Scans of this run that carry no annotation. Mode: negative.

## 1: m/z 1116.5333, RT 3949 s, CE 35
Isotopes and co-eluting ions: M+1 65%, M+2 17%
{"productMz": [327.2610, 707.3037, 725.3563, 751.3314, 838.3635, 985.4478, 1011.4355, 1028.7212, 1029.4714, 1055.4907, 1071.8666, 1072.6287, 1097.6992, 1098.4070],
 "abundance": [6.8, 15.0, 5.1, 6.4, 6.9, 11.4, 71.6, 11.2, 100.0, 6.6, 4.3, 19.3, 11.1, 80.8]}

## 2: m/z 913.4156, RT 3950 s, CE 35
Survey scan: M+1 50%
{"productMz": [460.2461, 478.3627, 565.2184, 782.4986, 797.2745, 826.4887, 869.4495],
 "abundance": [12.4, 4.8, 4.5, 11.6, 100.0, 13.5, 86.1]}

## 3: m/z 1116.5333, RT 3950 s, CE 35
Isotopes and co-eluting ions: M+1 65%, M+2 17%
{"productMz": [327.1596, 328.2981, 707.4237, 708.4536, 725.3507, 751.3026, 838.3773, 839.3221, 969.0035, 985.4561, 986.4126, 1011.4360, 1012.4093, 1029.3066, 1030.4888, 1055.3264, 1056.5518, 1072.8792, 1073.5560, 1098.3933, 1099.4313, 1100.4196],
 "abundance": [9.2, 5.0, 8.4, 8.3, 7.5, 4.9, 4.8, 6.7, 6.1, 7.6, 7.3, 32.2, 48.3, 30.9, 70.8, 5.5, 4.5, 15.5, 17.4, 33.7, 100.0, 6.0]}

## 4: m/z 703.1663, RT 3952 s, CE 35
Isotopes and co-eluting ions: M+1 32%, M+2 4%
{"productMz": [617.0652, 659.0983],
 "abundance": [9.3, 100.0]}

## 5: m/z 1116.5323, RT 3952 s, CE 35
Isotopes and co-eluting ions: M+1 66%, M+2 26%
{"productMz": [327.3497, 707.3589, 708.5629, 734.3611, 752.3402, 838.3016, 856.6813, 986.1179, 986.7532, 1011.3640, 1012.4401, 1029.2913, 1030.4668, 1056.5259, 1073.5663, 1098.9900, 1099.5919],
 "abundance": [5.7, 5.9, 7.1, 4.7, 5.6, 6.3, 5.7, 4.3, 13.6, 16.7, 69.7, 19.0, 100.0, 9.6, 26.4, 36.6, 67.5]}

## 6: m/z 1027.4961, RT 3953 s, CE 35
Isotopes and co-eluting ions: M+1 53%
{"productMz": [504.3056, 897.7399, 898.5328, 1008.5778, 1009.4795],
 "abundance": [5.4, 4.3, 61.2, 9.3, 100.0]}

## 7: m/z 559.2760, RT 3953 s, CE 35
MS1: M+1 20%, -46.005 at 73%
{"productMz": [513.2564, 515.2455],
 "abundance": [100.0, 14.6]}

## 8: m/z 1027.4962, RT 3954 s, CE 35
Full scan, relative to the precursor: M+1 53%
{"productMz": [753.8687, 897.4244, 898.4784, 1008.7859, 1009.4963],
 "abundance": [7.3, 14.2, 75.8, 26.0, 100.0]}

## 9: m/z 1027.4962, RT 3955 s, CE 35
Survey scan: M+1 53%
{"productMz": [504.4557, 755.3549, 898.6165, 899.4924, 1009.5370, 1010.5181],
 "abundance": [9.4, 11.1, 15.1, 56.5, 17.2, 100.0]}

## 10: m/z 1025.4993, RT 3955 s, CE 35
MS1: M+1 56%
{"productMz": [502.1331, 752.5355, 896.5024, 1007.4470],
 "abundance": [8.5, 7.8, 65.7, 100.0]}

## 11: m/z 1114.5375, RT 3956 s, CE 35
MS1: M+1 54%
{"productMz": [325.3394, 705.1956, 706.3676, 749.5522, 836.4006, 841.3116, 885.6820, 900.3632, 975.5624, 983.4668, 1009.3503, 1027.4138, 1053.4927, 1070.4354, 1096.3618],
 "abundance": [4.1, 9.3, 5.0, 4.9, 8.0, 5.9, 4.6, 4.0, 6.8, 12.4, 54.1, 76.8, 9.3, 32.2, 100.0]}

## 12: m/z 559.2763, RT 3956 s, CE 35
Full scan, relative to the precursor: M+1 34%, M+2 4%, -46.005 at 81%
{"productMz": [513.1625, 514.0369, 515.1082, 520.5501, 541.2294],
 "abundance": [100.0, 4.2, 16.9, 4.4, 11.9]}

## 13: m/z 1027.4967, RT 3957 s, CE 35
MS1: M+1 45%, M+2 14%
{"productMz": [898.5234, 899.5681, 1009.5291, 1010.4019],
 "abundance": [28.2, 53.1, 43.6, 100.0]}

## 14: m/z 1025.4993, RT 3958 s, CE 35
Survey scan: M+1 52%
{"productMz": [896.4543, 1007.3566],
 "abundance": [52.6, 100.0]}

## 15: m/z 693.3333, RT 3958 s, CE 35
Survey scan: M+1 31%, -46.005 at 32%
{"productMz": [397.2693, 432.1333, 561.6364, 599.1984, 622.7208, 633.6253, 647.1970, 649.6271],
 "abundance": [8.1, 4.8, 5.4, 4.0, 4.6, 9.6, 100.0, 6.5]}

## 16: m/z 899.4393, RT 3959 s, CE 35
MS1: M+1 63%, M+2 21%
{"productMz": [837.3688, 855.4263, 881.3000],
 "abundance": [8.5, 100.0, 11.9]}

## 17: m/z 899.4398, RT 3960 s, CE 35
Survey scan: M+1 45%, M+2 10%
{"productMz": [768.3488, 837.4167, 855.4529, 881.3235],
 "abundance": [4.9, 7.6, 100.0, 9.1]}

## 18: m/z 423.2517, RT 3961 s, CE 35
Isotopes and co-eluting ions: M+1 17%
{"productMz": [255.2583],
 "abundance": [100.0]}

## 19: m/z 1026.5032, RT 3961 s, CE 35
{"productMz": [540.4323, 774.3820, 896.3312, 897.4128, 990.0503, 1007.6262, 1008.4125],
 "abundance": [4.2, 4.5, 20.8, 71.5, 5.8, 50.6, 100.0]}

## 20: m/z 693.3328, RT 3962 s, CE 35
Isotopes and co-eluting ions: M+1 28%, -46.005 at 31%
{"productMz": [485.3417, 513.4263, 544.9006, 558.4402, 559.3456, 592.2119, 598.2349, 607.6431, 621.6374, 639.3027, 647.0920, 649.6299, 650.2829, 651.6080, 663.4600, 666.2491, 670.9152],
 "abundance": [4.7, 5.6, 4.4, 11.2, 4.7, 4.4, 5.4, 10.8, 8.3, 13.7, 100.0, 8.1, 5.4, 15.6, 5.3, 8.2, 8.9]}

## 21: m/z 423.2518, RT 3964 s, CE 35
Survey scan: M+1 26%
{"productMz": [255.3103],
 "abundance": [100.0]}

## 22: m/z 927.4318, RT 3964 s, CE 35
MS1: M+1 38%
{"productMz": [328.2552, 546.2188, 564.3655, 651.2108, 778.3513, 796.4213, 822.3063, 839.3769, 840.4478, 865.4130, 866.4067, 883.4720, 909.3976],
 "abundance": [4.8, 7.8, 15.7, 7.5, 4.1, 87.6, 6.7, 4.1, 72.8, 5.5, 6.3, 100.0, 23.9]}

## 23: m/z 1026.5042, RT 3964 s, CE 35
{"productMz": [556.4457, 751.8160, 753.3955, 886.4117, 897.5156, 916.2015, 940.5868, 982.5544, 1007.7925, 1008.5880],
 "abundance": [4.5, 5.5, 4.5, 11.2, 71.8, 13.5, 4.2, 12.7, 49.0, 100.0]}

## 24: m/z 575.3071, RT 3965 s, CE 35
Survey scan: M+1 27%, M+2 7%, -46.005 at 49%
{"productMz": [253.0162, 319.2511, 343.2480, 369.0334, 370.7879, 397.4631, 399.2690, 409.3378, 449.4137, 479.3988, 485.0706, 507.4478, 515.5505, 526.5250, 527.1592, 529.1337, 530.4223, 531.2670, 536.1359, 539.5634, 545.3308, 555.0611, 556.1072, 557.2683],
 "abundance": [18.6, 9.9, 7.1, 4.4, 5.0, 4.4, 10.3, 4.4, 5.0, 27.3, 16.7, 5.8, 24.2, 4.9, 6.2, 100.0, 11.7, 24.4, 8.6, 11.0, 5.0, 17.9, 12.0, 35.5]}

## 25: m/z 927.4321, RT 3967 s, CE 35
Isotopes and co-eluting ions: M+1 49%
{"productMz": [310.2080, 546.3313, 564.3889, 651.3526, 778.5961, 796.3665, 822.4264, 840.4019, 865.3942, 866.4497, 883.3535, 909.3733],
 "abundance": [4.0, 5.3, 11.9, 7.8, 4.8, 92.2, 9.0, 75.5, 5.3, 7.0, 100.0, 19.1]}

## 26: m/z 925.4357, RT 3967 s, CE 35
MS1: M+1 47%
{"productMz": [562.3369, 649.2626, 794.4159, 820.3441, 838.2711, 863.3553, 864.5302, 881.4181, 907.3087],
 "abundance": [13.6, 9.9, 82.6, 5.8, 69.5, 4.8, 6.0, 100.0, 24.5]}

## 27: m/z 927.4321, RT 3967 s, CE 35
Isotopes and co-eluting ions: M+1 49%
{"productMz": [310.2249, 564.3197, 565.3160, 779.5367, 796.7776, 797.5652, 823.5866, 840.6032, 841.4755, 866.5145, 867.4297, 884.3795, 910.3846],
 "abundance": [4.0, 5.5, 8.7, 5.4, 25.7, 52.9, 6.3, 11.0, 53.4, 4.8, 6.7, 100.0, 17.8]}

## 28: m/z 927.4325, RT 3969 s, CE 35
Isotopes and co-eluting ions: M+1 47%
{"productMz": [547.0850, 564.3405, 565.3438, 651.4399, 766.4790, 796.5952, 797.4531, 823.3219, 840.2467, 841.3238, 866.3210, 867.3978, 884.4263, 910.2977],
 "abundance": [4.2, 5.1, 4.4, 5.3, 4.1, 13.0, 80.5, 6.8, 10.4, 81.4, 10.1, 5.5, 100.0, 24.5]}

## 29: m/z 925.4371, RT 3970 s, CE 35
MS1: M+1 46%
{"productMz": [351.3593, 544.2279, 562.3153, 649.3472, 794.3676, 820.5098, 838.3318, 863.3968, 864.3644, 881.3585, 907.3569],
 "abundance": [4.0, 4.2, 17.0, 9.3, 85.2, 6.3, 77.2, 6.3, 5.7, 100.0, 20.9]}

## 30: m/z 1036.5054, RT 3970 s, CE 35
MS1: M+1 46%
{"productMz": [290.3590, 305.9182, 308.0455, 376.3772, 587.5997, 641.0322, 705.8366, 726.1858, 845.4141, 860.4701, 871.2925, 907.3005, 956.3013, 974.1765, 974.7893, 1000.3273, 1004.3999, 1018.2876],
 "abundance": [10.2, 4.8, 45.2, 5.9, 10.7, 4.6, 6.0, 6.0, 4.3, 4.2, 5.3, 15.2, 23.9, 34.8, 13.2, 28.2, 6.0, 100.0]}

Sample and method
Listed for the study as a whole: Petroselinum crispum, blank sample
Acquired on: LTQ-FT (Thermo Fisher Scientific)
Sample: treatment: greenhouse grown, 34S labeled; organism: Petroselinum crispum; cultivar: Paramount; tissue: shoot
Study: LC-MS analysis of parsley
